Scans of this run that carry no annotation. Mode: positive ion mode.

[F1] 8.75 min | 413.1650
#MZ | Abund (%)
149.022 | 40
149.031 | 78
162.950 | 17
162.958 | 23
189.050 | 30
207.062 | 17
297.037 | 100
297.052 | 40
331.146 | 23
355.083 | 19

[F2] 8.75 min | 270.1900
#MZ | Abund (%)
184.110 | 21
188.105 | 39
199.128 | 24
199.139 | 74
212.145 | 39
213.151 | 100
226.154 | 21
226.163 | 37
227.160 | 24
227.171 | 51

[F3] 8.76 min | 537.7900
#MZ | Abund (%)
89.059 | 8
103.054 | 7
105.070 | 100
121.065 | 34
121.073 | 9
133.086 | 25
144.075 | 15
166.088 | 10
177.115 | 11
537.786 | 43

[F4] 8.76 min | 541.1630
#MZ | Abund (%)
101.058 | 13
126.106 | 7
206.120 | 9
213.104 | 7
240.178 | 8
469.323 | 7
495.249 | 7
509.159 | 100
510.157 | 23
511.160 | 6

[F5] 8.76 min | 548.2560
#MZ | Abund (%)
89.068 | 63
105.074 | 100
121.071 | 59
133.086 | 81
227.142 | 61
315.175 | 70
340.171 | 42
349.192 | 74
359.231 | 50
548.259 | 57

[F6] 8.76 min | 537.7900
#MZ | Abund (%)
89.060 | 15
105.069 | 100
105.076 | 32
121.066 | 39
133.081 | 10
133.087 | 20
144.077 | 27
147.081 | 18
166.088 | 11
537.783 | 52

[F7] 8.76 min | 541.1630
#MZ | Abund (%)
101.058 | 26
105.075 | 18
124.079 | 29
165.061 | 28
207.066 | 26
215.094 | 17
254.231 | 24
509.165 | 100
510.164 | 36
541.168 | 37

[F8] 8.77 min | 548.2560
#MZ | Abund (%)
89.060 | 29
105.071 | 100
117.096 | 35
121.064 | 21
121.072 | 18
133.086 | 67
147.075 | 16
207.073 | 15
223.112 | 13
513.318 | 25

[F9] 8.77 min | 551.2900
#MZ | Abund (%)
89.058 | 15
89.065 | 21
100.115 | 21
105.070 | 100
112.117 | 14
121.062 | 28
121.070 | 35
147.083 | 16
256.145 | 17
485.275 | 21

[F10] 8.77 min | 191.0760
#MZ | Abund (%)
77.040 | 26
91.053 | 42
91.059 | 45
91.064 | 22
105.067 | 42
105.076 | 39
119.085 | 27
130.077 | 22
151.054 | 100
191.076 | 31

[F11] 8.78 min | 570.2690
#MZ | Abund (%)
93.071 | 62
105.071 | 80
160.065 | 61
175.120 | 55
265.105 | 55
273.099 | 100
454.184 | 58
552.323 | 75
552.355 | 86
561.807 | 85

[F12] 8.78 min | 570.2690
#MZ | Abund (%)
105.074 | 42
137.105 | 46
149.102 | 52
158.080 | 47
177.115 | 94
181.200 | 50
265.111 | 73
273.097 | 100
508.730 | 55
552.387 | 61

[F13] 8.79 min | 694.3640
#MZ | Abund (%)
117.061 | 36
149.022 | 41
207.063 | 99
265.104 | 68
381.178 | 50
400.121 | 37
413.130 | 100
576.394 | 48
653.322 | 42
690.172 | 40

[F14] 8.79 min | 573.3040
#MZ | Abund (%)
89.058 | 19
105.066 | 32
105.073 | 39
121.070 | 19
144.076 | 21
165.097 | 22
204.104 | 18
210.111 | 18
283.208 | 21
573.303 | 100

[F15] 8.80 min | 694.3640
#MZ | Abund (%)
135.083 | 17
149.020 | 17
207.058 | 18
207.071 | 25
265.109 | 100
413.124 | 37
451.119 | 18
512.131 | 19
561.147 | 27
671.677 | 17

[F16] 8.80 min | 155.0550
#MZ | Abund (%)
77.039 | 12
115.050 | 20
115.057 | 76
126.047 | 9
127.054 | 77
128.063 | 100
129.070 | 36
152.062 | 18
152.072 | 10
153.071 | 75

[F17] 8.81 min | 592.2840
#MZ | Abund (%)
89.061 | 44
105.068 | 25
131.037 | 24
133.087 | 100
133.094 | 28
155.100 | 33
265.108 | 33
551.256 | 30
574.350 | 48
575.295 | 21

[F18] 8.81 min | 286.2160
#MZ | Abund (%)
79.055 | 11
133.104 | 13
145.102 | 12
145.110 | 14
162.093 | 12
190.123 | 18
205.135 | 100
214.158 | 11
228.182 | 13
243.196 | 11

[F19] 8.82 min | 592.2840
#MZ | Abund (%)
89.063 | 83
105.074 | 39
119.056 | 59
121.062 | 36
133.082 | 100
133.090 | 43
177.111 | 94
364.194 | 43
371.247 | 32
592.288 | 84

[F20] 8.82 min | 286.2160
#MZ | Abund (%)
71.055 | 16
123.058 | 23
143.086 | 16
149.126 | 20
177.158 | 15
190.127 | 37
205.133 | 100
214.155 | 28
214.165 | 18
256.205 | 18

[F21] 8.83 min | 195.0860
#MZ | Abund (%)
153.071 | 4
155.086 | 2
165.071 | 100
166.075 | 11
167.085 | 5
179.087 | 15
179.099 | 3
180.092 | 14
180.099 | 6
181.093 | 3

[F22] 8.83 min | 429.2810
#MZ | Abund (%)
231.137 | 16
259.128 | 19
291.165 | 27
305.180 | 23
347.157 | 18
358.225 | 27
358.238 | 100
388.240 | 24
389.132 | 55
411.252 | 19

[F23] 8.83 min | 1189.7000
#MZ | Abund (%)
710.927 | 67
749.999 | 100
838.442 | 61
841.183 | 75
956.724 | 56
968.352 | 81
1025.486 | 72
1132.556 | 68
1160.239 | 68
1171.567 | 67

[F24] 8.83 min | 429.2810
#MZ | Abund (%)
140.073 | 10
158.079 | 20
207.069 | 9
231.136 | 17
257.149 | 13
342.243 | 13
358.238 | 100
388.245 | 11
389.130 | 19
411.254 | 13

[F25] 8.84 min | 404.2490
#MZ | Abund (%)
83.085 | 12
100.113 | 100
311.748 | 8
317.247 | 24
343.263 | 14
368.250 | 9
386.272 | 74
387.251 | 11
387.268 | 11
404.251 | 26

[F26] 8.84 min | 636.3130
#MZ | Abund (%)
89.063 | 43
121.065 | 49
133.085 | 100
147.119 | 36
149.024 | 81
156.084 | 34
207.063 | 34
341.177 | 36
498.926 | 38
605.862 | 38

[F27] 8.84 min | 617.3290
#MZ | Abund (%)
121.063 | 4
166.088 | 3
188.110 | 2
207.063 | 4
303.211 | 3
355.077 | 2
393.260 | 3
480.306 | 2
578.293 | 4
617.335 | 100

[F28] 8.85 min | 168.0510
#MZ | Abund (%)
101.038 | 3
126.046 | 4
126.051 | 2
127.054 | 100
128.057 | 13
141.068 | 4
153.063 | 4
153.072 | 6
154.081 | 2
166.068 | 6

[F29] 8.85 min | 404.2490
#MZ | Abund (%)
100.109 | 49
100.117 | 46
101.119 | 12
317.249 | 23
343.265 | 20
368.260 | 14
386.268 | 100
387.248 | 21
387.268 | 25
404.251 | 61

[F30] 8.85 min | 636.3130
#MZ | Abund (%)
105.068 | 56
121.065 | 57
133.085 | 100
207.066 | 98
221.135 | 61
221.151 | 66
265.100 | 82
516.530 | 59
575.799 | 70
592.325 | 80

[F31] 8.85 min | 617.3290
#MZ | Abund (%)
133.090 | 4
207.068 | 6
229.051 | 2
231.140 | 2
265.111 | 5
375.266 | 2
393.269 | 7
530.606 | 4
535.086 | 3
617.329 | 100

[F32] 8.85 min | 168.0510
#MZ | Abund (%)
101.039 | 2
115.056 | 3
126.046 | 3
127.055 | 100
128.057 | 9
128.065 | 2
139.054 | 3
141.071 | 3
141.078 | 4

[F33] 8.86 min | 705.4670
#MZ | Abund (%)
333.203 | 6
482.381 | 5
518.295 | 7
564.466 | 65
565.462 | 16
565.485 | 8
582.480 | 19
660.279 | 5
662.438 | 100
663.445 | 23

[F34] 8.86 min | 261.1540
#MZ | Abund (%)
79.053 | 22
91.053 | 17
93.072 | 19
109.065 | 34
135.083 | 51
141.077 | 22
149.063 | 100
151.071 | 27
151.080 | 31
177.091 | 19

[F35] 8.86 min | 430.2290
#MZ | Abund (%)
120.088 | 18
140.071 | 27
173.140 | 16
260.135 | 18
342.249 | 21
358.237 | 100
359.227 | 16
359.244 | 21
394.268 | 16
395.275 | 21

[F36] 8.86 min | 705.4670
#MZ | Abund (%)
207.068 | 20
265.103 | 13
482.393 | 13
541.282 | 28
564.459 | 100
565.464 | 69
662.441 | 71
663.445 | 19
672.381 | 15
688.327 | 19

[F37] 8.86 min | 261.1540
#MZ | Abund (%)
81.074 | 19
91.055 | 21
107.087 | 21
109.065 | 25
135.080 | 16
135.086 | 23
149.061 | 100
151.075 | 31
163.079 | 16
228.092 | 26

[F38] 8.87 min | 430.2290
#MZ | Abund (%)
141.063 | 31
149.026 | 40
231.139 | 33
260.131 | 30
292.162 | 29
358.238 | 100
389.233 | 33
412.300 | 35
413.212 | 29
413.284 | 36

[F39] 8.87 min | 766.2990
#MZ | Abund (%)
179.031 | 1
297.185 | 1
309.134 | 1
362.162 | 1
448.260 | 1
501.226 | 2
554.230 | 1
566.342 | 1
619.208 | 1
766.305 | 100

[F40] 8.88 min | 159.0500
#MZ | Abund (%)
91.055 | 36
115.055 | 100
116.063 | 42
117.063 | 5
129.071 | 12
131.088 | 13
141.070 | 17
141.078 | 4
144.056 | 41
144.066 | 8

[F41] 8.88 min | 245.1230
#MZ | Abund (%)
122.097 | 10
127.057 | 8
128.064 | 38
129.066 | 10
129.078 | 6
143.087 | 100
144.091 | 10
157.102 | 9
164.113 | 7
230.098 | 6

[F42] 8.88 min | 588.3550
#MZ | Abund (%)
100.109 | 79
100.116 | 62
101.118 | 39
207.064 | 30
317.137 | 31
343.312 | 26
376.076 | 22
449.822 | 23
573.325 | 22
588.354 | 100

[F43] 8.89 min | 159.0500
#MZ | Abund (%)
91.055 | 19
115.055 | 100
116.061 | 34
117.063 | 3
128.060 | 5
129.069 | 2
129.076 | 5
131.083 | 5
141.070 | 29
144.059 | 43

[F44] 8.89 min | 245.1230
#MZ | Abund (%)
115.059 | 5
122.095 | 16
127.055 | 6
128.064 | 35
129.070 | 10
143.085 | 100
144.091 | 6
164.117 | 6
231.104 | 12
245.126 | 7

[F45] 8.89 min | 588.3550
#MZ | Abund (%)
100.113 | 100
109.100 | 14
121.073 | 48
146.104 | 15
149.026 | 17
205.082 | 13
300.180 | 24
454.239 | 13
463.239 | 13
578.686 | 20

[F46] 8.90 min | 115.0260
#MZ | Abund (%)
62.011 | 4
63.019 | 3
63.027 | 5
74.016 | 4
88.024 | 3
89.040 | 100
90.045 | 8

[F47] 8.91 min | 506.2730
#MZ | Abund (%)
263.169 | 21
291.160 | 94
292.168 | 16
305.173 | 16
319.156 | 58
323.184 | 27
333.173 | 18
351.184 | 100
352.180 | 18
365.201 | 16

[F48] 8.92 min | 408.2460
#MZ | Abund (%)
89.058 | 10
107.088 | 16
109.100 | 9
123.115 | 10
123.124 | 13
135.113 | 8
165.093 | 10
193.127 | 20
367.154 | 100
368.161 | 31

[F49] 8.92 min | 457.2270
#MZ | Abund (%)
231.135 | 100
233.074 | 54
234.113 | 42
259.132 | 73
263.170 | 44
270.242 | 75
291.162 | 71
305.186 | 49
331.119 | 38
350.275 | 42

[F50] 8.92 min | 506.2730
#MZ | Abund (%)
263.163 | 15
268.303 | 13
291.160 | 100
319.155 | 60
323.183 | 14
333.175 | 18
351.179 | 92
352.187 | 22
365.188 | 12
365.203 | 14

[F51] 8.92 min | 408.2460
#MZ | Abund (%)
89.061 | 15
109.102 | 15
121.099 | 20
133.102 | 17
135.116 | 19
147.115 | 10
193.130 | 10
363.244 | 12
367.153 | 100
368.154 | 23

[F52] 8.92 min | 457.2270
#MZ | Abund (%)
231.140 | 100
259.132 | 93
263.130 | 56
263.164 | 53
270.247 | 41
291.163 | 37
375.142 | 68
375.161 | 53
376.173 | 50
439.262 | 38

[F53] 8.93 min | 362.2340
#MZ | Abund (%)
151.120 | 47
192.085 | 38
204.138 | 53
235.152 | 100
263.157 | 41
263.193 | 79
281.153 | 40
289.158 | 91
305.218 | 44
329.227 | 47

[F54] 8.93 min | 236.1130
#MZ | Abund (%)
95.090 | 10
152.065 | 9
193.099 | 9
206.098 | 21
207.106 | 32
208.112 | 64
220.113 | 34
221.118 | 100
221.128 | 36
222.123 | 30

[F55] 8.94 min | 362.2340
#MZ | Abund (%)
123.082 | 45
149.021 | 59
149.030 | 58
152.072 | 57
176.160 | 46
281.140 | 53
302.202 | 74
305.212 | 52
342.340 | 49
362.237 | 100

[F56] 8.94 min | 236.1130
#MZ | Abund (%)
194.087 | 8
194.100 | 38
195.131 | 10
206.098 | 10
207.105 | 31
208.112 | 37
209.116 | 8
220.111 | 26
220.120 | 11
221.121 | 100

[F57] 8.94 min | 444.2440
#MZ | Abund (%)
91.053 | 45
105.040 | 41
136.074 | 79
154.085 | 82
172.100 | 80
189.015 | 41
303.144 | 41
303.167 | 39
426.327 | 42
444.247 | 100

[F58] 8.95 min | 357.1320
#MZ | Abund (%)
133.106 | 24
177.171 | 34
205.158 | 82
218.173 | 24
219.139 | 32
233.158 | 100
258.150 | 25
265.189 | 25
317.211 | 29
357.133 | 32

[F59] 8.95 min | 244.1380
#MZ | Abund (%)
128.063 | 6
145.094 | 4
187.099 | 56
188.103 | 11
212.146 | 9
214.124 | 100
215.127 | 8
229.143 | 21
229.156 | 12
230.156 | 5

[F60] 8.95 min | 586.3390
#MZ | Abund (%)
99.049 | 61
102.068 | 71
292.111 | 78
303.178 | 60
362.206 | 74
387.267 | 58
403.750 | 60
409.216 | 100
419.363 | 66
547.552 | 59

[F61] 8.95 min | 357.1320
#MZ | Abund (%)
147.117 | 9
187.148 | 16
195.105 | 9
205.157 | 58
205.169 | 14
206.160 | 8
215.141 | 10
233.155 | 100
317.183 | 9
317.218 | 10

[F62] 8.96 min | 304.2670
#MZ | Abund (%)
79.051 | 13
91.059 | 14
133.104 | 20
143.086 | 100
148.117 | 13
149.119 | 23
157.105 | 18
175.158 | 27
223.885 | 13
288.197 | 13

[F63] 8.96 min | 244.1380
#MZ | Abund (%)
129.080 | 8
143.089 | 5
165.981 | 8
187.101 | 70
188.103 | 9
188.110 | 6
212.143 | 7
214.123 | 100
215.125 | 8
229.148 | 49

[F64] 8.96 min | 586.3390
#MZ | Abund (%)
229.073 | 44
242.114 | 40
244.129 | 39
265.105 | 100
284.149 | 40
295.226 | 52
324.289 | 40
490.088 | 57
515.623 | 44
527.238 | 39

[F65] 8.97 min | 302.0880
#MZ | Abund (%)
83.094 | 56
95.084 | 41
159.121 | 36
196.085 | 68
216.184 | 35
243.110 | 32
256.111 | 50
258.133 | 65
264.184 | 40
287.092 | 100

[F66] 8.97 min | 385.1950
#MZ | Abund (%)
135.081 | 5
149.096 | 5
187.151 | 14
205.161 | 82
206.165 | 7
215.143 | 11
233.155 | 100
234.158 | 13
265.183 | 11
344.230 | 12

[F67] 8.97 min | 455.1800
#MZ | Abund (%)
83.093 | 49
153.019 | 90
177.087 | 71
200.160 | 49
275.169 | 58
356.159 | 59
357.140 | 52
377.900 | 100
396.336 | 75
429.274 | 46

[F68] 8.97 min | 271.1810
#MZ | Abund (%)
67.056 | 53
109.102 | 100
109.110 | 43
129.062 | 39
137.138 | 41
145.099 | 43
181.101 | 44
189.127 | 59
199.132 | 42
213.150 | 88

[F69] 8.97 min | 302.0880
#MZ | Abund (%)
107.085 | 54
107.090 | 100
109.100 | 46
119.083 | 45
121.102 | 56
133.100 | 34
202.056 | 43
285.220 | 49
287.085 | 46
287.099 | 86

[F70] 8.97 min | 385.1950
#MZ | Abund (%)
149.135 | 7
187.150 | 10
205.159 | 65
206.166 | 8
215.143 | 10
233.154 | 100
234.157 | 10
261.153 | 5
265.180 | 11
344.230 | 23

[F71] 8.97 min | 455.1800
#MZ | Abund (%)
99.086 | 65
109.068 | 94
153.015 | 100
158.998 | 52
253.159 | 54
299.174 | 54
363.229 | 87
381.239 | 62
383.279 | 56
415.201 | 54

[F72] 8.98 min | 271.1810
#MZ | Abund (%)
95.086 | 56
105.070 | 70
109.109 | 91
157.101 | 37
165.072 | 63
169.075 | 40
172.094 | 36
189.129 | 100
199.140 | 45
215.125 | 37

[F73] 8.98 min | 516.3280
#MZ | Abund (%)
100.112 | 100
293.258 | 9
348.176 | 11
379.241 | 9
388.181 | 14
389.194 | 14
393.136 | 9
443.200 | 12
498.420 | 9
499.321 | 9

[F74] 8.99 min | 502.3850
#MZ | Abund (%)
135.088 | 22
137.098 | 22
138.128 | 100
158.070 | 36
193.205 | 21
213.162 | 28
288.098 | 27
384.329 | 29
484.414 | 66
502.378 | 31

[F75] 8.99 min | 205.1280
#MZ | Abund (%)
79.054 | 23
91.055 | 100
93.071 | 40
107.087 | 30
111.048 | 32
119.089 | 24
121.107 | 25
145.106 | 47
164.064 | 40
189.115 | 35

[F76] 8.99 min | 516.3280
#MZ | Abund (%)
100.112 | 100
157.110 | 12
243.114 | 11
351.131 | 11
352.136 | 16
393.137 | 14
393.160 | 11
420.812 | 25
424.299 | 13
516.328 | 32

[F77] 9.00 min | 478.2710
#MZ | Abund (%)
135.080 | 27
250.178 | 61
250.192 | 31
344.231 | 14
404.217 | 17
422.231 | 100
422.254 | 24
423.239 | 35
460.287 | 79
461.294 | 17

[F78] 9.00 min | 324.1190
#MZ | Abund (%)
126.043 | 10
140.038 | 14
143.085 | 7
156.052 | 59
172.066 | 100
205.166 | 12
206.074 | 9
211.042 | 9
243.070 | 7
249.096 | 9

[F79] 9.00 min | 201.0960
#MZ | Abund (%)
115.053 | 46
117.068 | 73
117.075 | 57
128.059 | 28
129.069 | 62
131.086 | 100
142.074 | 32
143.084 | 41
155.084 | 60
183.116 | 29

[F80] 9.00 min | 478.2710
#MZ | Abund (%)
135.077 | 25
135.084 | 40
250.182 | 100
336.164 | 18
376.227 | 22
404.226 | 21
422.227 | 40
422.242 | 54
460.289 | 58
461.291 | 19

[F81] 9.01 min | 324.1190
#MZ | Abund (%)
126.040 | 11
140.037 | 12
149.041 | 11
156.051 | 74
172.065 | 100
205.160 | 9
206.079 | 16
211.043 | 8
213.129 | 10
249.098 | 10

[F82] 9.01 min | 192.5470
#MZ | Abund (%)
91.054 | 8
105.070 | 8
115.052 | 7
150.045 | 9
150.057 | 8
151.054 | 100
152.056 | 39
165.070 | 10
169.072 | 8
178.083 | 18

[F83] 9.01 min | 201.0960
#MZ | Abund (%)
91.056 | 31
117.069 | 100
128.061 | 54
129.068 | 41
131.084 | 63
131.092 | 60
141.068 | 64
143.088 | 61
145.097 | 30
155.085 | 41

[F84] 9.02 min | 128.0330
#MZ | Abund (%)
76.032 | 2
77.038 | 5
78.047 | 16
102.047 | 100
103.050 | 5
126.048 | 16

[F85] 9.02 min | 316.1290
#MZ | Abund (%)
148.067 | 60
149.099 | 93
163.069 | 58
185.135 | 77
191.108 | 58
195.070 | 73
197.082 | 100
215.152 | 58
233.111 | 94
239.089 | 92

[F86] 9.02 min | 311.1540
#MZ | Abund (%)
94.058 | 99
94.064 | 86
107.066 | 100
193.103 | 89
193.111 | 75
194.112 | 57
194.122 | 21
210.125 | 19
223.132 | 18
283.152 | 25

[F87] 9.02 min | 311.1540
#MZ | Abund (%)
94.058 | 58
94.066 | 33
107.066 | 54
107.072 | 50
107.077 | 20
193.104 | 100
193.115 | 20
194.114 | 36
268.210 | 20
283.152 | 27

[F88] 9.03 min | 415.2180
#MZ | Abund (%)
103.039 | 7
177.082 | 6
200.095 | 5
230.031 | 5
235.134 | 70
236.143 | 16
248.161 | 11
278.177 | 100
279.177 | 18
306.229 | 9

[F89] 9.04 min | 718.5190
#MZ | Abund (%)
117.090 | 100
117.100 | 29
161.118 | 26
161.130 | 17
175.133 | 85
175.144 | 45
217.130 | 27
233.179 | 70
421.105 | 21
701.278 | 22

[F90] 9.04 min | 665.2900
#MZ | Abund (%)
175.133 | 16
193.105 | 17
265.116 | 15
361.135 | 100
493.269 | 24
560.319 | 17
607.332 | 17
625.353 | 15
633.975 | 19
647.347 | 26

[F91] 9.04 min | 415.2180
#MZ | Abund (%)
150.091 | 23
166.056 | 11
189.124 | 10
235.133 | 52
278.173 | 100
278.188 | 18
279.174 | 12
279.192 | 20
306.224 | 13
370.275 | 14

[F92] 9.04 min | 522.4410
#MZ | Abund (%)
234.161 | 6
309.327 | 100
310.331 | 15
423.160 | 8
439.221 | 6
482.250 | 5

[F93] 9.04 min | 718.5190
#MZ | Abund (%)
117.090 | 85
117.096 | 62
161.118 | 38
175.133 | 100
176.134 | 20
219.168 | 33
233.171 | 43
295.221 | 36
379.119 | 21
701.277 | 22

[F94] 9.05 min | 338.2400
#MZ | Abund (%)
83.085 | 16
137.099 | 47
154.124 | 63
154.136 | 21
164.108 | 18
182.116 | 24
193.159 | 17
238.179 | 100
238.192 | 29
320.259 | 56

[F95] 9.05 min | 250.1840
#MZ | Abund (%)
95.084 | 6
109.101 | 6
121.103 | 3
163.050 | 3
206.095 | 5
208.110 | 6
221.121 | 100
222.127 | 16
234.127 | 9
235.132 | 7

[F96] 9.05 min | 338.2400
#MZ | Abund (%)
137.102 | 48
137.132 | 21
154.122 | 100
182.122 | 42
210.185 | 22
236.206 | 46
238.175 | 68
238.185 | 92
256.262 | 38
320.261 | 90

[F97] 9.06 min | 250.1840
#MZ | Abund (%)
91.059 | 4
98.061 | 4
107.085 | 7
140.042 | 8
206.103 | 5
207.111 | 7
208.116 | 5
221.121 | 100
222.126 | 15
235.138 | 18

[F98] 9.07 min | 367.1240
#MZ | Abund (%)
110.109 | 14
198.966 | 40
222.182 | 10
223.128 | 10
254.235 | 10
255.225 | 18
283.260 | 14
327.159 | 41
327.253 | 100
328.264 | 11

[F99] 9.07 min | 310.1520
#MZ | Abund (%)
124.975 | 4
191.152 | 7
223.121 | 6
252.097 | 7
252.109 | 5
265.243 | 4
267.133 | 6
268.135 | 5
294.149 | 17
295.158 | 100

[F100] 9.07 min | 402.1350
#MZ | Abund (%)
126.075 | 55
149.032 | 99
210.126 | 69
235.045 | 55
249.204 | 73
283.269 | 77
341.250 | 51
361.158 | 76
362.209 | 100
362.237 | 57

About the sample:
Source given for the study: cover crops
Preparation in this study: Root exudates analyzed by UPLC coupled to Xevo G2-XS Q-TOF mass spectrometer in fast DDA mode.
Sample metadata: material: root exudate
Project: CoverCrop RootExudates LCMS/MS DDA
Tags: cover crops
Repository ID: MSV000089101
